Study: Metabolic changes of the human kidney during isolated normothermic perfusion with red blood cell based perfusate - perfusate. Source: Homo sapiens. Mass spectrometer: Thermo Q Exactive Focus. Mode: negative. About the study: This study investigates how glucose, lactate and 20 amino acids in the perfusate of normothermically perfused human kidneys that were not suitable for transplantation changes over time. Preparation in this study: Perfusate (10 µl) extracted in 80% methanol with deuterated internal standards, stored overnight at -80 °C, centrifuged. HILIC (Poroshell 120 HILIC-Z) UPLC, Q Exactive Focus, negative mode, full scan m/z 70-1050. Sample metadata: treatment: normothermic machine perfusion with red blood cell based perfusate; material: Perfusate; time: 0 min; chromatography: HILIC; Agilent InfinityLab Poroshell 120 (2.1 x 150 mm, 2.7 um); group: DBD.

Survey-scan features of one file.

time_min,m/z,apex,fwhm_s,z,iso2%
12.10,156.012,3.8e4,2,-,-
12.10,740.801,2.3e5,10,-,-
12.10,157.087,8.5e4,6,-,-
12.10,486.853,5.2e4,6,-,-
12.10,373.906,3.9e4,3,-,-
12.10,264.961,3.6e4,4,-,-
12.10,113.024,3.0e4,1,-,-
12.11,307.876,1.5e5,13,-,-
12.11,199.957,6.1e4,2,-,-
12.12,163.024,5.0e4,5,-,-
12.12,545.862,3.4e4,3,-,-
12.12,75.009,3.7e4,4,-,-
12.12,157.035,3.5e4,2,-,-
12.13,652.821,7.8e4,7,1,-
12.13,671.799,5.7e4,11,-,-
12.13,445.793,4.6e4,4,-,-
12.13,816.711,4.3e4,12,-,-
12.13,465.042,4.2e4,9,-,-
12.13,288.083,3.4e4,12,-,-
12.13,135.045,2.9e4,4,-,-
12.14,115.007,2.4e5,3,-,-
12.14,778.756,9.6e4,9,-,-
12.14,675.960,8.8e4,6,-,-
12.14,501.995,6.7e4,15,-,-
12.14,172.958,6.6e4,7,-,-
12.14,604.794,6.5e4,7,-,-
12.14,233.880,5.0e4,2,-,-
12.14,281.248,4.4e4,23,-,-
12.14,234.378,4.0e4,6,-,-
12.14,134.865,3.5e4,5,-,-
12.14,351.096,6.6e4,6,-,-
12.14,119.069,5.8e4,6,-,-
12.14,139.081,3.0e4,3,-,-
12.15,248.973,4.5e4,8,-,-
12.15,149.109,3.0e4,3,-,-
12.15,111.020,4.7e4,14,-,-
12.15,122.025,4.1e4,8,-,-
12.16,311.893,8.0e4,13,-,-
12.16,342.316,7.6e4,6,-,-
12.16,327.839,5.3e4,10,-,-
12.16,199.957,5.0e4,4,-,-
12.16,274.938,4.6e4,13,-,-
12.16,306.960,3.6e4,2,-,-
12.16,343.820,1.2e5,5,-,-
12.16,187.107,1.0e5,9,-,-
12.16,194.946,7.6e4,14,-,-
12.16,175.023,6.4e4,2,-,-
12.16,430.298,6.4e4,13,-,-
12.16,309.899,6.3e4,18,-,-
12.16,501.000,6.2e4,13,-,-
12.16,254.370,5.8e4,7,-,-
12.16,272.879,5.0e4,15,-,-
12.16,350.740,4.8e4,3,-,-
12.16,430.832,4.7e4,13,-,-
12.16,415.822,3.3e4,3,-,-
12.17,139.994,8.0e4,16,-,-
12.17,236.971,5.1e4,4,-,-
12.17,156.012,4.7e4,14,-,-
12.17,160.968,4.4e4,2,-,-
12.17,444.796,7.5e4,9,-,-
12.17,173.282,5.5e4,11,-,-
12.17,176.655,5.2e4,3,-,-
12.17,256.966,4.3e4,9,-,-
12.17,370.865,3.2e4,9,-,-
12.18,621.929,7.5e4,11,-,-
12.18,186.077,5.3e4,5,-,-
12.19,115.007,2.8e5,2,-,-
12.19,428.830,2.0e5,12,-,-
12.19,157.043,7.2e4,18,-,-
12.19,187.107,6.8e4,3,-,-
12.19,343.322,4.6e4,11,-,-
12.19,111.947,4.6e4,9,-,-
12.19,130.060,3.3e4,5,-,-
12.19,713.914,3.2e4,3,-,-
12.19,214.916,2.0e5,19,-,-
12.19,287.082,2.0e5,29,-,-
12.19,233.880,6.2e4,3,-,-
12.19,95.986,5.1e4,5,-,-
12.19,125.900,4.4e4,3,-,-
12.19,151.040,4.0e4,9,-,-
12.19,537.953,3.9e4,7,-,-
12.19,131.071,3.4e4,4,-,-
12.20,250.868,1.3e5,14,-,-
12.20,157.087,7.6e4,5,-,-
12.20,165.040,4.9e4,4,-,-
12.20,123.989,4.7e4,21,-,-
12.20,149.109,3.4e4,4,-,-
12.20,570.800,2.9e4,5,-,-
12.20,182.094,7.6e4,7,-,-
12.20,129.092,6.8e4,35,-,-
12.20,181.071,5.4e4,3,-,-
12.20,205.159,5.3e4,23,-,-
12.20,311.352,4.5e4,6,-,-
12.20,482.032,4.4e4,7,-,-
12.20,145.050,3.2e4,10,-,-
12.20,234.378,3.2e4,3,-,-
12.20,759.780,3.0e4,3,-,-
12.21,115.007,2.7e5,5,-,-
12.21,290.889,2.1e5,16,-,-
12.21,160.949,1.4e5,13,-,-
